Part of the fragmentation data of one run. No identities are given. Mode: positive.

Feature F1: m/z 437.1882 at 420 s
229.1382 Th, 13 / 303.1074 Th, 7 / 435.1758 Th, 6 / 435.2146 Th, 5 / 437.1870 Th, 100

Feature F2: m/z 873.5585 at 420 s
256.9432 Th, 3 / 274.9581 Th, 6 / 283.0068 Th, 3 / 299.2404 Th, 5 / 300.2504 Th, 4 / 555.2045 Th, 3 / 573.2175 Th, 8 / 631.3278 Th, 3 / 870.4807 Th, 3 / 871.4741 Th, 5 /
873.5599 Th, 100

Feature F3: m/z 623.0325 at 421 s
125.9640 Th, 4 / 269.9222 Th, 4 / 287.9344 Th, 5 / 289.9305 Th, 8 / 290.9152 Th, 5 / 291.9262 Th, 6 / 329.9496 Th, 5 / 331.9442 Th, 13 / 333.9405 Th, 4 / 351.9524 Th, 11 /
353.9451 Th, 5 / 373.9557 Th, 5 / 393.9636 Th, 27 / 395.9579 Th, 5 / 413.9698 Th, 17 / 415.9651 Th, 16 / 455.9828 Th, 19 / 457.9795 Th, 8 / 475.9892 Th, 25 / 477.9854 Th, 41 /
478.9832 Th, 5 / 540.0038 Th, 100 / 541.0073 Th, 11 / 558.0151 Th, 33 / 559.0201 Th, 5 / 623.0316 Th, 84

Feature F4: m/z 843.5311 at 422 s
353.2566 Th, 7 / 379.2740 Th, 12 / 605.2982 Th, 6 / 617.5104 Th, 100 / 618.5157 Th, 29 / 619.5209 Th, 10 / 839.5023 Th, 6 / 840.4971 Th, 9 / 843.5258 Th, 20

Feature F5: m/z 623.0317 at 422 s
125.9639 Th, 5 / 269.9220 Th, 4 / 287.9355 Th, 5 / 289.9295 Th, 8 / 291.9267 Th, 5 / 329.9487 Th, 5 / 331.9427 Th, 13 / 333.9406 Th, 4 / 351.9500 Th, 10 / 353.9453 Th, 5 /
393.9635 Th, 26 / 413.9715 Th, 17 / 415.9654 Th, 15 / 455.9818 Th, 21 / 457.9795 Th, 7 / 475.9901 Th, 24 / 477.9859 Th, 39 / 540.0042 Th, 100 / 541.0060 Th, 10 / 558.0151 Th, 34 /
623.0316 Th, 88

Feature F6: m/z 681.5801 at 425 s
70.0298 Th, 10 / 95.0525 Th, 4 / 115.0576 Th, 100 / 116.0443 Th, 11 / 133.0706 Th, 12 / 159.0541 Th, 8 / 230.0986 Th, 7 / 237.2034 Th, 5 / 243.1157 Th, 8 / 311.2809 Th, 6 /
333.2787 Th, 22 / 334.2890 Th, 5 / 351.2922 Th, 70 / 352.2811 Th, 35 / 369.3043 Th, 42 / 370.3097 Th, 11 / 387.3163 Th, 10 / 439.1924 Th, 6 / 495.2608 Th, 10 / 496.2675 Th, 5 /
510.4617 Th, 6 / 551.3314 Th, 12 / 607.3905 Th, 9 / 608.3931 Th, 8 / 609.4019 Th, 4 / 663.4568 Th, 5 / 679.3715 Th, 5 / 681.5784 Th, 49

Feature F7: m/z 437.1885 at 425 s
195.0791 Th, 5 / 229.1391 Th, 6 / 237.0914 Th, 6 / 244.1131 Th, 5 / 326.2047 Th, 8 / 435.2402 Th, 6 / 437.1877 Th, 100

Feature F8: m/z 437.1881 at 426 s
184.8683 Th, 7 / 229.1378 Th, 7 / 303.1099 Th, 4 / 435.1699 Th, 4 / 435.2637 Th, 5 / 437.1869 Th, 100

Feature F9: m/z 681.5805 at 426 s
70.0275 Th, 6 / 115.0577 Th, 100 / 116.0416 Th, 17 / 133.0717 Th, 7 / 141.0435 Th, 7 / 159.0506 Th, 8 / 183.1262 Th, 5 / 230.0961 Th, 8 / 237.2022 Th, 7 / 297.2661 Th, 6 /
311.2798 Th, 11 / 333.2845 Th, 11 / 351.2903 Th, 52 / 352.2841 Th, 24 / 353.2803 Th, 9 / 369.3034 Th, 30 / 370.3033 Th, 7 / 495.2599 Th, 13 / 496.2628 Th, 4 / 509.4463 Th, 4 /
551.3288 Th, 9 / 552.3179 Th, 4 / 607.3877 Th, 8 / 663.4512 Th, 5 / 679.4319 Th, 6 / 679.5599 Th, 4 / 681.5834 Th, 46

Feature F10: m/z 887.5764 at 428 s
227.1824 Th, 1 / 299.2379 Th, 1 / 347.0851 Th, 2 / 627.3463 Th, 2 / 631.3268 Th, 2 / 645.3450 Th, 7 / 646.3509 Th, 1 / 887.5753 Th, 100

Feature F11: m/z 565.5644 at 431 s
281.2817 Th, 19 / 282.2666 Th, 99 / 283.2678 Th, 27 / 284.2785 Th, 4 / 299.2924 Th, 20 / 300.2942 Th, 9 / 309.3130 Th, 15 / 310.2992 Th, 100 / 311.3007 Th, 30 / 312.3080 Th, 6 /
327.3273 Th, 21 / 328.3294 Th, 7 / 565.5605 Th, 5

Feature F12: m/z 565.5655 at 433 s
281.2816 Th, 16 / 282.2665 Th, 91 / 283.2682 Th, 23 / 284.2807 Th, 5 / 299.2928 Th, 17 / 309.3136 Th, 11 / 310.2997 Th, 100 / 311.3026 Th, 20 / 327.3272 Th, 16 / 328.3275 Th, 5 /
565.5679 Th, 5

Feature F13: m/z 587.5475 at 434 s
283.1001 Th, 1 / 419.0992 Th, 1 / 437.1935 Th, 1 / 475.1778 Th, 3 / 531.2458 Th, 1 / 558.0236 Th, 1 / 585.4741 Th, 1 / 585.5471 Th, 1 / 586.0434 Th, 1 / 587.5474 Th, 100

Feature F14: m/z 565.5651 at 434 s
281.2816 Th, 12 / 282.2665 Th, 83 / 283.2696 Th, 21 / 299.2929 Th, 15 / 309.3146 Th, 19 / 310.2986 Th, 100 / 311.3016 Th, 24 / 327.3257 Th, 17 / 328.3300 Th, 5 / 565.5610 Th, 7

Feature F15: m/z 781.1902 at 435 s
149.0228 Th, 4 / 223.0450 Th, 7 / 224.0476 Th, 4 / 225.0295 Th, 4 / 226.0300 Th, 4 / 281.0360 Th, 5 / 284.9946 Th, 8 / 285.9994 Th, 2 / 299.0470 Th, 10 / 300.0514 Th, 6 /
301.0470 Th, 9 / 341.0091 Th, 3 / 343.0049 Th, 4 / 355.0598 Th, 20 / 356.0625 Th, 15 / 357.0584 Th, 19 / 358.0571 Th, 5 / 359.0208 Th, 11 / 360.0188 Th, 6 / 361.0164 Th, 7 /
371.0953 Th, 6 / 372.0953 Th, 3 / 373.0899 Th, 5 / 374.0873 Th, 2 / 429.0840 Th, 4 / 430.0830 Th, 5 / 431.0791 Th, 5 / 781.1902 Th, 100

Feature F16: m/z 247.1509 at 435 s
107.0311 Th, 12 / 120.0516 Th, 8 / 124.0590 Th, 100 / 125.0615 Th, 9 / 148.0630 Th, 27 / 154.0473 Th, 4 / 165.0917 Th, 8

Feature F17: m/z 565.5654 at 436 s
281.2827 Th, 13 / 282.2657 Th, 100 / 283.2702 Th, 19 / 284.2760 Th, 4 / 299.2949 Th, 16 / 309.3154 Th, 16 / 310.2993 Th, 89 / 311.3025 Th, 21 / 312.3118 Th, 5 / 327.3264 Th, 14 /
565.5626 Th, 5

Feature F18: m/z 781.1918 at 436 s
167.0314 Th, 3 / 223.0457 Th, 9 / 224.0465 Th, 5 / 225.0270 Th, 6 / 239.0783 Th, 3 / 281.0370 Th, 5 / 282.0386 Th, 3 / 284.9963 Th, 7 / 285.9985 Th, 4 / 286.9933 Th, 5 /
297.0702 Th, 3 / 299.0493 Th, 12 / 300.0500 Th, 10 / 301.0464 Th, 9 / 355.0587 Th, 24 / 356.0591 Th, 16 / 357.0588 Th, 16 / 358.0577 Th, 5 / 359.0194 Th, 13 / 360.0197 Th, 7 /
361.0204 Th, 9 / 362.0181 Th, 3 / 371.0890 Th, 4 / 372.0928 Th, 5 / 373.0895 Th, 5 / 430.0800 Th, 3 / 431.0786 Th, 6 / 781.1908 Th, 100

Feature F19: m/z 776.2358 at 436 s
147.0406 Th, 7 / 149.0201 Th, 9 / 167.0323 Th, 10 / 194.9833 Th, 10 / 223.0466 Th, 32 / 224.0473 Th, 6 / 225.0271 Th, 12 / 266.9848 Th, 8 / 281.0373 Th, 11 / 284.9951 Th, 32 /
285.9959 Th, 6 / 297.0691 Th, 11 / 298.0700 Th, 6 / 299.0494 Th, 53 / 300.0509 Th, 12 / 301.0478 Th, 8 / 341.0089 Th, 11 / 355.0607 Th, 100 / 356.0620 Th, 39 / 357.0588 Th, 20 /
359.0182 Th, 45 / 360.0218 Th, 13 / 361.0166 Th, 10 / 371.0924 Th, 32 / 372.0905 Th, 11 / 373.0894 Th, 7 / 429.0811 Th, 22 / 430.0860 Th, 6

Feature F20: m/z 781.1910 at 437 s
73.0119 Th, 3 / 149.0201 Th, 4 / 223.0449 Th, 9 / 224.0460 Th, 4 / 225.0269 Th, 5 / 266.9851 Th, 3 / 281.0399 Th, 4 / 284.9948 Th, 6 / 285.9967 Th, 4 / 286.9950 Th, 4 /
299.0511 Th, 11 / 300.0509 Th, 9 / 301.0511 Th, 6 / 341.0085 Th, 4 / 355.0593 Th, 18 / 356.0622 Th, 11 / 357.0590 Th, 17 / 358.0582 Th, 3 / 359.0185 Th, 10 / 360.0187 Th, 7 /
361.0172 Th, 8 / 362.0134 Th, 2 / 371.0906 Th, 5 / 372.0939 Th, 4 / 373.0886 Th, 4 / 430.0819 Th, 3 / 431.0840 Th, 3 / 781.1902 Th, 100

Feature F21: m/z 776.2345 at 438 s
149.0207 Th, 8 / 167.0328 Th, 10 / 194.9813 Th, 8 / 223.0451 Th, 28 / 224.0470 Th, 8 / 225.0263 Th, 17 / 266.9841 Th, 8 / 281.0362 Th, 13 / 284.9963 Th, 30 / 297.0681 Th, 10 /
299.0496 Th, 52 / 300.0502 Th, 14 / 301.0479 Th, 10 / 303.0103 Th, 7 / 341.0068 Th, 15 / 355.0609 Th, 100 / 356.0609 Th, 40 / 357.0588 Th, 20 / 359.0218 Th, 48 / 360.0205 Th, 20 /
361.0196 Th, 9 / 371.0905 Th, 26 / 372.0963 Th, 8 / 373.0840 Th, 7 / 415.0361 Th, 6 / 429.0848 Th, 16 / 430.0863 Th, 10 / 445.1183 Th, 6

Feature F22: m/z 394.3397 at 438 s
80.9134 Th, 4 / 134.0713 Th, 11 / 322.2418 Th, 8 / 323.2504 Th, 4 / 392.1887 Th, 4 / 394.3387 Th, 100

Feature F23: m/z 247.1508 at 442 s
83.0266 Th, 5 / 98.0282 Th, 4 / 107.0306 Th, 14 / 120.0532 Th, 9 / 124.0591 Th, 100 / 125.0612 Th, 6 / 148.0627 Th, 26 / 149.0640 Th, 4 / 154.0497 Th, 7 / 165.0894 Th, 8

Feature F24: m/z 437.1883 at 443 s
211.1188 Th, 4 / 267.1013 Th, 11 / 303.1133 Th, 8 / 435.2696 Th, 5 / 437.1874 Th, 100

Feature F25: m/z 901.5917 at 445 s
198.9586 Th, 2 / 645.3440 Th, 7 / 659.3727 Th, 3 / 901.5901 Th, 100

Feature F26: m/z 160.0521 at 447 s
102.0611 Th, 4 / 103.0255 Th, 6 / 115.0244 Th, 28 / 117.0291 Th, 12 / 130.0378 Th, 100 / 131.0412 Th, 9 / 132.0543 Th, 32 / 143.0489 Th, 24 / 158.0356 Th, 7 / 160.0519 Th, 58

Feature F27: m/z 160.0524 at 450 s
115.0247 Th, 18 / 117.0297 Th, 11 / 130.0383 Th, 100 / 131.0416 Th, 10 / 132.0540 Th, 25 / 143.0490 Th, 24 / 144.0482 Th, 6 / 158.0326 Th, 5 / 160.0516 Th, 15

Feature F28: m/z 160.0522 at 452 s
115.0257 Th, 26 / 117.0295 Th, 21 / 120.0246 Th, 4 / 130.0379 Th, 100 / 131.0446 Th, 6 / 132.0534 Th, 20 / 140.0227 Th, 4 / 142.0429 Th, 5 / 143.0459 Th, 25 / 158.0368 Th, 10 /
160.0524 Th, 34

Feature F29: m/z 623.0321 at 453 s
125.9644 Th, 5 / 289.9290 Th, 7 / 291.9257 Th, 5 / 331.9429 Th, 13 / 333.9373 Th, 5 / 351.9515 Th, 8 / 353.9468 Th, 4 / 393.9631 Th, 24 / 395.9583 Th, 4 / 413.9712 Th, 15 /
415.9653 Th, 14 / 455.9827 Th, 19 / 457.9747 Th, 5 / 475.9904 Th, 21 / 477.9848 Th, 38 / 540.0040 Th, 100 / 541.0065 Th, 9 / 558.0154 Th, 34 / 623.0311 Th, 91

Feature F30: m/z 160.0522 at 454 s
105.0382 Th, 5 / 115.0239 Th, 17 / 117.0288 Th, 21 / 120.0290 Th, 7 / 130.0383 Th, 100 / 131.0447 Th, 9 / 132.0533 Th, 15 / 142.0400 Th, 9 / 143.0475 Th, 19 / 158.0345 Th, 6 /
160.0522 Th, 35

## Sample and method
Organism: Staphylococcus sp.
MS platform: impact HD
Sample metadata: setting: human skin isolate; extract: SPE HLB, 100% MeOH elution; medium: TSB; material: culture extract of skin isolate
Title: Human Skin Microbiome Isolates
